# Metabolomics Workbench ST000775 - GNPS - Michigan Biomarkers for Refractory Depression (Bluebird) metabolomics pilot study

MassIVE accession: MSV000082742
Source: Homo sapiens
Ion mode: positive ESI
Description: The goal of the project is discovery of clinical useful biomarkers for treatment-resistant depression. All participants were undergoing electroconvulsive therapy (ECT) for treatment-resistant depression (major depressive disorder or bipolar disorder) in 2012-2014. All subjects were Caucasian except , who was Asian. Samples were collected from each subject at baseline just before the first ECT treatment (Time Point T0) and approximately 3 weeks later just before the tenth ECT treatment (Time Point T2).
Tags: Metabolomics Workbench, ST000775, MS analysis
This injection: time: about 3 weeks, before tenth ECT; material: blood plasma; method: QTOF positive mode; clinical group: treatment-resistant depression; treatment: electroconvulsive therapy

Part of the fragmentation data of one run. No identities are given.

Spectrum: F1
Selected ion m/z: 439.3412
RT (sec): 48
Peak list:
* 240.154/100
* 385.307/85
* 421.330/82
* 421.318/69
* 256.967/66
* 214.959/60
* 422.371/57
* 403.330/48
* 422.220/48
* 394.249/44
* 239.156/41
* 318.993/40
* 195.035/33
* 375.322/32
* 338.162/31
* 305.242/29
* 422.243/27
* 59.062/26
* 336.995/25
* 404.325/22
* 239.139/21
* 422.271/21
* 422.311/21
* 403.344/20
* 379.103/19
* 191.146/18
* 338.186/18
* 421.349/18

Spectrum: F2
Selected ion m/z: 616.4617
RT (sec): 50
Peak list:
* 616.463/100
* 557.162/52
* 599.433/27
* 498.154/9
* 175.134/8
* 117.092/6
* 233.174/5
* 291.216/3
* 59.052/3
* 349.258/2
* 497.143/2
* 499.173/2

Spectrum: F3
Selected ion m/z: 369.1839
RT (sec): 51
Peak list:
* 313.121/100
* 369.183/76
* 83.051/16
* 257.054/9
* 175.013/6
* 59.064/6
* 308.975/4
* 257.069/4
* 322.998/3
* 309.182/3
* 227.045/2
* 249.162/2

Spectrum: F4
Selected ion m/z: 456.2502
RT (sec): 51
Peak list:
* 421.331/100
* 403.320/91
* 439.341/90
* 456.249/90
* 375.325/47
* 385.313/32
* 88.077/28
* 357.312/14
* 287.233/10
* 279.229/10
* 393.333/8
* 269.227/7
* 375.997/6
* 285.218/6
* 235.213/5
* 361.303/5
* 265.212/5
* 336.191/5
* 439.273/5
* 307.253/5
* 414.970/5
* 261.219/4
* 237.190/4
* 396.253/4
* 277.221/4
* 303.238/3
* 439.215/3
* 321.239/3

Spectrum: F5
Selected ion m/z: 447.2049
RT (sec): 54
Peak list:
* 447.206/100
* 195.036/37
* 353.189/18
* 253.090/17
* 391.143/11
* 165.030/9
* 297.125/7
* 429.335/5
* 371.059/5
* 59.063/4
* 116.970/4
* 389.085/4
* 348.163/4
* 147.122/3
* 241.068/3
* 430.246/3
* 165.055/3
* 389.067/3
* 430.292/3
* 412.298/3
* 387.137/3
* 331.136/3
* 411.327/2
* 343.005/2
* 387.322/2
* 411.309/2
* 430.212/2
* 429.305/2

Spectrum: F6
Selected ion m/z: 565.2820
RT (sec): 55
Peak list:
* 565.279/100
* 371.053/36
* 509.218/17
* 195.035/11
* 59.063/9
* 329.006/6
* 505.319/5
* 507.156/2
* 310.999/2
* 449.143/2
* 451.171/2
* 487.330/2
* 527.324/1
* 116.968/1
* 371.298/1
* 523.323/1
* 505.214/1
* 505.125/1
* 353.034/1
* 268.951/1
* 505.290/1
* 503.301/1
* 444.997/1

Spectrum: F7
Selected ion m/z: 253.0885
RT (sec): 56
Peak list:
* 195.036/100
* 116.968/70
* 59.063/43
* 253.088/12
* 134.977/6
* 152.991/3
* 88.935/2
* 114.954/2

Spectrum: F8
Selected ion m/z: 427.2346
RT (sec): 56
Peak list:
* 427.240/100
* 59.063/37
* 391.322/6
* 410.380/5
* 88.078/5
* 324.320/5
* 410.240/4
* 391.291/4
* 296.229/4
* 269.163/3
* 232.992/3
* 390.973/2
* 233.000/2
* 409.338/1
* 373.302/1

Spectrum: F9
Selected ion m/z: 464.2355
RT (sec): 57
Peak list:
* 447.206/100
* 353.191/19
* 377.265/14
* 428.337/13
* 59.063/9
* 165.029/8
* 195.032/7
* 391.140/5
* 447.297/5
* 297.129/4
* 447.323/3
* 447.342/3
* 241.071/3

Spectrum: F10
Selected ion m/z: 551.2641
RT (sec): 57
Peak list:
* 551.264/100
* 59.063/11
* 516.399/7
* 534.379/5
* 516.371/5
* 469.188/3
* 448.242/3
* 446.943/3
* 437.113/3
* 368.981/3
* 534.411/2
* 369.009/2
* 357.171/2
* 329.166/2
* 506.116/2
* 490.931/2
* 490.972/2
* 491.250/2
* 462.332/1
* 195.041/1
* 365.087/1
* 195.032/1
* 433.290/1

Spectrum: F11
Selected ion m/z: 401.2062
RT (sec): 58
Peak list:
* 401.201/100
* 59.064/39
* 240.139/22
* 341.229/13
* 296.964/11
* 384.242/5
* 366.265/5
* 312.202/5
* 206.121/4
* 301.138/3
* 296.944/2
* 121.100/1

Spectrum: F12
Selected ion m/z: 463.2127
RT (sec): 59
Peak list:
* 463.212/100
* 59.063/21
* 376.259/21
* 403.129/3
* 418.855/3
* 427.338/2
* 409.293/2
* 376.289/2
* 245.220/1
* 399.322/1
* 239.131/1
* 445.321/1

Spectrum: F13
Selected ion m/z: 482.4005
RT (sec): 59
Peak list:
* 447.343/100
* 429.336/76
* 465.358/71
* 195.036/49
* 482.407/46
* 283.174/32
* 401.343/29
* 279.229/26
* 411.332/14
* 387.348/14
* 383.326/13
* 411.347/13
* 283.191/10
* 133.084/10
* 293.205/9
* 411.314/8
* 419.361/8
* 313.271/8
* 419.343/7
* 447.397/6
* 116.971/6
* 315.235/5
* 393.313/5
* 327.209/4
* 317.955/4
* 283.060/4
* 179.150/4
* 465.324/4

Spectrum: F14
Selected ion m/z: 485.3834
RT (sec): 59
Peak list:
* 432.354/100
* 404.362/71
* 450.367/71
* 414.344/53
* 468.375/34
* 372.319/18
* 468.394/17
* 403.128/16
* 317.281/15
* 449.343/15
* 390.349/10
* 396.333/9
* 389.343/9
* 468.358/9
* 467.319/7
* 151.112/7
* 291.223/6
* 278.219/6
* 123.119/5
* 468.414/5
* 390.366/5
* 386.349/5
* 135.117/4
* 281.253/4
* 263.250/4
* 281.240/3
* 449.371/2
* 336.950/2

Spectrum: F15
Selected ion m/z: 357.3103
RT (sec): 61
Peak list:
* 59.063/100
* 340.150/88
* 357.310/45
* 296.996/21
* 233.135/19
* 340.363/16
* 247.088/11
* 155.083/11
* 340.348/11
* 149.094/7
* 253.133/7
* 218.110/6
* 117.080/6
* 160.065/5
* 208.950/4
* 297.117/2
* 236.976/2

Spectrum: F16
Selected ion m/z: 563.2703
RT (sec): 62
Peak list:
* 563.275/100
* 59.063/13
* 195.033/6
* 503.298/5
* 441.233/5
* 521.309/4

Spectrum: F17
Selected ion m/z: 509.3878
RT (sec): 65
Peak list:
* 509.383/100
* 492.393/53
* 474.370/24
* 492.307/22
* 456.340/19
* 449.162/16
* 275.200/12
* 404.378/10
* 379.162/10
* 491.356/8
* 474.348/8
* 344.269/7
* 341.255/7
* 315.156/7
* 292.264/6
* 155.125/6
* 446.383/5
* 337.016/5
* 116.964/4
* 262.980/4
* 59.062/4
* 195.036/4
* 414.351/3
* 390.978/2
* 337.266/2

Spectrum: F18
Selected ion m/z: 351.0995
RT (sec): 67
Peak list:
* 351.096/100
* 193.063/54
* 277.079/30
* 277.098/23
* 149.022/20
* 233.059/18
* 231.084/10
* 249.083/7
* 221.103/7
* 171.004/6
* 259.090/5
* 133.033/4
* 59.060/4
* 233.009/2
* 232.981/2

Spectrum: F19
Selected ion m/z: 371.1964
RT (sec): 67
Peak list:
* 59.063/100
* 371.198/41
* 195.036/29
* 315.136/21
* 268.264/19
* 116.970/10
* 268.948/6
* 328.992/5
* 280.101/4
* 252.956/4
* 353.051/3
* 329.024/3
* 116.962/3
* 329.008/2
* 176.992/2

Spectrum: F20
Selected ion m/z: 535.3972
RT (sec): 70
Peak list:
* 535.393/100
* 339.248/39
* 500.375/38
* 277.107/27
* 179.074/16
* 195.037/11
* 414.967/9
* 414.948/7
* 518.360/6
* 499.393/6
* 482.365/6
* 256.960/5
* 150.066/5
* 180.082/4
* 517.418/4
* 517.389/4
* 464.370/4
* 414.992/3
* 179.089/3
* 363.169/3
* 121.123/3
* 117.089/3
* 464.344/2

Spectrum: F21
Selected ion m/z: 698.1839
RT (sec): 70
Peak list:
* 638.156/100
* 656.173/35
* 594.172/25
* 521.140/22
* 594.146/4
* 616.178/3
* 638.212/2
* 616.149/2
* 616.215/2
* 557.167/2
* 557.193/2
* 498.148/2
* 498.164/2

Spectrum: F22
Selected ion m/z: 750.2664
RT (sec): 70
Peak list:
* 180.082/100
* 438.125/99
* 654.118/98
* 690.236/33
* 438.155/23
* 617.170/22
* 632.188/18
* 587.167/17
* 672.124/14
* 654.178/14
* 180.103/7

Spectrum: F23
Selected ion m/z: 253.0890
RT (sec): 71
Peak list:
* 195.036/100
* 116.968/62
* 59.063/36
* 253.088/9
* 134.978/5
* 152.991/4
* 88.938/2

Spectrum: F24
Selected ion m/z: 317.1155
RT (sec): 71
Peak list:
* 317.113/100
* 256.965/59
* 282.253/36
* 214.950/24
* 196.918/23
* 196.951/12
* 59.062/7
* 300.258/7
* 98.983/7
* 274.969/4
* 274.984/3
* 95.086/2
* 98.974/2
* 216.950/2
* 136.919/1

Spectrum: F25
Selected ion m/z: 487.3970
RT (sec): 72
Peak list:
* 400.257/100
* 281.248/75
* 452.387/69
* 434.373/60
* 300.158/45
* 427.021/40
* 263.235/31
* 398.338/26
* 135.115/22
* 427.140/20
* 416.366/20
* 232.977/20
* 470.400/14
* 426.996/13
* 171.134/13
* 301.045/11
* 281.235/11
* 245.226/10
* 153.123/8
* 452.359/7
* 427.239/7
* 195.035/5
* 193.171/4
* 163.142/4

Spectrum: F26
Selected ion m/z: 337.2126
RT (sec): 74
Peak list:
* 59.062/100
* 337.211/27
* 201.046/14
* 279.092/13
* 279.105/13
* 216.951/12
* 277.031/10
* 319.270/5
* 295.036/4
* 123.002/2

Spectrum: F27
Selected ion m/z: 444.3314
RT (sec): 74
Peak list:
* 444.329/100
* 427.304/70
* 315.179/53
* 399.250/21
* 165.089/10
* 121.067/9
* 233.188/8
* 277.219/6
* 209.119/5
* 299.162/5
* 391.321/5
* 133.087/4
* 271.159/4
* 427.219/4
* 399.278/4
* 347.311/3
* 191.107/3
* 383.964/3
* 281.263/2
* 363.329/2
* 89.060/2
* 427.368/2
* 425.971/2
* 409.342/2
* 177.111/2
* 199.070/2
* 189.164/2
* 57.072/2

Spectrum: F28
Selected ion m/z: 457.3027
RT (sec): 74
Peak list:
* 457.303/100
* 59.063/29
* 399.247/17
* 314.987/10
* 396.993/8
* 299.159/5
* 337.201/4
* 397.229/2
* 440.251/1
* 421.370/1
* 195.034/1
* 150.023/1
* 199.066/1
* 386.316/1
* 198.994/1
* 180.972/1

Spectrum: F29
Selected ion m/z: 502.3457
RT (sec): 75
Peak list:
* 361.272/100
* 485.382/31
* 493.831/15
* 269.218/13
* 431.342/10
* 449.352/8
* 91.054/6
* 119.080/6
* 121.068/5
* 318.232/5
* 137.129/5
* 500.783/5
* 485.337/5
* 467.373/5
* 467.132/5
* 133.099/5
* 169.127/4
* 97.100/4
* 263.235/4
* 217.187/3
* 197.160/3
* 107.085/3
* 385.360/3
* 93.069/3
* 326.235/3
* 133.087/3
* 225.181/2
* 95.084/2

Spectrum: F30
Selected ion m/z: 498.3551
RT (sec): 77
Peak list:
* 399.251/100
* 498.357/47
* 299.159/38
* 481.362/13
* 199.072/13
* 100.111/6
* 372.975/5
* 143.009/4
* 83.086/3
* 223.143/2
* 417.420/2

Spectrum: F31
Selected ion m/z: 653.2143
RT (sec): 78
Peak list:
* 653.223/100
* 616.173/27
* 184.078/12
* 59.061/9
* 594.248/9
* 593.290/7
* 459.292/6
* 253.089/3

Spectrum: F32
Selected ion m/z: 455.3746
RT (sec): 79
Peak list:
* 419.349/100
* 413.156/75
* 455.369/72
* 437.378/57
* 401.340/46
* 319.273/33
* 195.034/30
* 260.146/30
* 160.068/27
* 67.054/19
* 232.988/19
* 391.366/18
* 391.345/15
* 261.187/15
* 203.118/13
* 401.324/12
* 396.355/12
* 395.336/12
* 374.340/12
* 98.989/9
* 173.108/8
* 420.307/6
* 219.109/5
* 69.070/3

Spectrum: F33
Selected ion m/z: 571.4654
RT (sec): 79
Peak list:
* 571.469/100
* 184.074/62
* 553.336/21
* 59.063/19
* 185.077/18
* 186.077/16
* 195.035/12
* 510.204/9
* 388.282/7
* 105.111/5
* 104.109/4
* 187.079/4
* 536.403/4
* 498.148/4
* 498.170/4
* 372.229/3
* 133.086/3
* 177.107/2
* 146.983/2

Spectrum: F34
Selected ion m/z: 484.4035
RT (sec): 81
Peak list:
* 431.354/100
* 449.361/97
* 467.373/91
* 403.356/82
* 421.366/22
* 413.338/19
* 184.079/12
* 281.245/12
* 263.241/11
* 291.270/11
* 467.397/10
* 431.408/9
* 123.120/7
* 137.134/6
* 449.318/6
* 251.198/6
* 245.222/6
* 389.344/5
* 385.328/5
* 385.352/5
* 385.383/5
* 367.338/5
* 203.181/5
* 338.296/5
* 95.088/5
* 319.244/5
* 293.231/5
* 287.241/5

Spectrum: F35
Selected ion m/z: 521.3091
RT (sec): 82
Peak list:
* 184.074/100
* 503.333/42
* 185.076/28
* 104.108/19
* 125.000/6
* 105.111/6
* 519.680/5
* 86.097/5
* 338.278/4
* 444.257/2

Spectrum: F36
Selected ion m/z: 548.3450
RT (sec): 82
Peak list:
* 548.338/100
* 184.073/61
* 505.232/35
* 487.214/13
* 425.272/5
* 428.026/4
* 407.253/3
* 125.001/3
* 176.990/2
* 531.270/2
* 531.387/2

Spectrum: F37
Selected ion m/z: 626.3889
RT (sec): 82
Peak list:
* 568.340/100
* 626.386/15
* 184.073/11
* 550.338/8
* 503.197/4
* 485.253/3
* 104.108/3
* 521.348/3
* 609.478/3
* 505.219/2
* 591.454/2
* 573.437/2
* 544.330/2

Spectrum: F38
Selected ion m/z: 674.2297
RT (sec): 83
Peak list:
* 616.173/100
* 614.186/22
* 674.226/11
* 614.166/10
* 557.165/7

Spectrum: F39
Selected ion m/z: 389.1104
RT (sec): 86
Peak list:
* 195.036/100
* 116.968/30
* 371.055/20
* 134.978/4

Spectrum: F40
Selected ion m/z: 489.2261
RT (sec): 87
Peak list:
* 489.230/100
* 59.063/28
* 195.035/7
* 472.329/6
* 418.373/5
* 472.348/5
* 454.401/4
* 100.112/4
* 237.083/3
* 412.162/3
* 472.399/3
* 471.337/3
* 360.206/2
* 429.150/2
* 105.072/2
* 436.391/2
* 454.367/2
* 359.205/1
* 434.382/1
* 295.130/1
* 278.226/1
* 392.355/1
* 121.064/1
* 429.256/1
* 429.000/1
* 406.376/1
* 237.095/1
* 368.997/1

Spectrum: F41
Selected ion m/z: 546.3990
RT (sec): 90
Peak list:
* 184.074/100
* 529.372/60
* 528.345/13
* 403.232/11
* 291.234/10
* 133.087/6
* 247.208/6
* 125.000/4
* 104.107/4
* 335.261/4
* 177.112/3
* 165.091/3
* 89.061/3
* 209.119/3
* 426.158/2
* 86.097/2
* 121.065/2

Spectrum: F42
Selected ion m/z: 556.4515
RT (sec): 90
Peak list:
* 521.420/100
* 539.430/38
* 503.408/29
* 556.451/15
* 391.357/11
* 498.346/8
* 415.284/7
* 405.370/6
* 379.284/6
* 467.391/6
* 485.396/6
* 343.266/5
* 393.374/4
* 279.230/4
* 223.170/3
* 457.405/3
* 361.274/3
* 184.072/2
* 345.279/2

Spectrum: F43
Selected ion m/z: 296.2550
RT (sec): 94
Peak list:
* 296.259/100
* 149.023/81
* 195.035/31
* 116.969/21
* 196.039/20
* 205.088/19
* 279.233/18
* 240.080/16
* 238.085/13
* 166.013/12
* 197.040/11
* 279.156/11
* 184.021/11
* 238.099/8
* 88.076/7
* 279.183/7
* 278.208/6
* 121.032/6
* 279.168/6
* 194.919/5
* 117.973/4
* 57.070/4
* 278.291/3
* 261.150/3
* 243.776/3
* 205.129/2
* 151.078/2
* 159.054/2

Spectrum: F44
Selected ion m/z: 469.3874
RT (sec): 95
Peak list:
* 469.390/100
* 433.367/71
* 415.355/70
* 349.166/18
* 291.233/17
* 451.373/12
* 367.353/10
* 397.346/10
* 349.347/6
* 391.357/4
* 387.363/4
* 331.340/4
* 405.365/4
* 263.237/4
* 416.336/4
* 349.310/3
* 434.334/3
* 121.104/3
* 147.120/3
* 309.240/3
* 167.143/3
* 245.226/2
* 317.281/2
* 283.183/2
* 289.253/2
* 119.086/2
* 189.165/2
* 247.210/2

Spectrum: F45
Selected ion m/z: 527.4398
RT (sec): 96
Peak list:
* 527.440/100
* 59.063/25
* 328.205/4
* 327.198/4
* 491.306/3
* 133.085/3
* 177.114/2
* 510.398/2
* 104.110/2
* 484.264/2
* 518.350/2
* 509.300/2
* 89.061/2
* 327.213/2
* 469.313/2
* 195.034/1
* 386.266/1
* 525.754/1
* 184.071/1
* 510.434/1
* 131.094/1
* 317.178/1
* 518.301/1
* 474.355/1
* 467.123/1
* 467.202/1
* 386.288/1
* 496.349/1

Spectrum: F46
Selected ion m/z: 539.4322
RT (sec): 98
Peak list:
* 521.421/100
* 539.430/64
* 503.407/38
* 504.413/33
* 467.393/16
* 522.421/15
* 486.399/15
* 468.381/13
* 457.401/12
* 392.361/9
* 391.363/8
* 503.438/8
* 263.240/8
* 457.192/6
* 359.304/6
* 223.164/6
* 408.330/6
* 377.334/6
* 391.351/5
* 485.382/5
* 479.286/5
* 467.370/5
* 97.108/5
* 129.057/5
* 449.374/4
* 319.262/4
* 341.243/4
* 375.354/4

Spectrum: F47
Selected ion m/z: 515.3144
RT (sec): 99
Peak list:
* 515.310/100
* 478.331/23
* 104.106/10
* 485.775/7
* 475.218/5
* 419.187/5
* 313.278/4
* 162.948/4
* 478.265/4
* 497.379/3
* 431.190/2
* 513.673/2
* 208.003/1
* 462.381/1
* 419.249/1
* 412.195/1
* 180.955/1
* 485.797/1
* 86.097/1
* 457.093/1
* 240.107/1
* 346.958/1
* 283.251/1
* 163.015/1
* 350.174/1

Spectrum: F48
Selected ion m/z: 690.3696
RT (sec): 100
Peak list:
* 496.340/100
* 690.364/14
* 184.073/10
* 478.327/6

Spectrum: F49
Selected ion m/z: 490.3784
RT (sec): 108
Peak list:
* 490.385/100
* 473.356/51
* 455.347/49
* 437.349/41
* 473.332/25
* 445.203/24
* 195.037/20
* 346.310/18
* 455.379/18
* 100.113/17
* 237.092/13
* 251.201/12
* 191.101/10
* 284.109/10
* 196.037/7
* 59.064/7
* 472.386/7
* 209.120/7
* 285.254/5
* 473.195/5
* 167.033/5
* 251.098/5
* 437.322/5
* 432.237/5
* 238.096/5
* 408.187/5
* 229.005/5
* 403.266/5

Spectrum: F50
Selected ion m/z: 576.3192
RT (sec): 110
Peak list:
* 435.170/100
* 576.327/96
* 477.217/85
* 229.002/40
* 379.108/13
* 100.112/11
* 496.430/10
* 183.043/9
* 147.022/6
* 165.030/5
* 518.320/5
* 559.378/4
* 117.009/3
* 83.087/3
* 541.382/2
* 485.261/2
* 271.056/2
* 459.242/2

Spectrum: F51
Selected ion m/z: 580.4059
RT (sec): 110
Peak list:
* 522.356/100
* 580.409/15
* 184.073/14
* 504.345/6
* 104.108/2
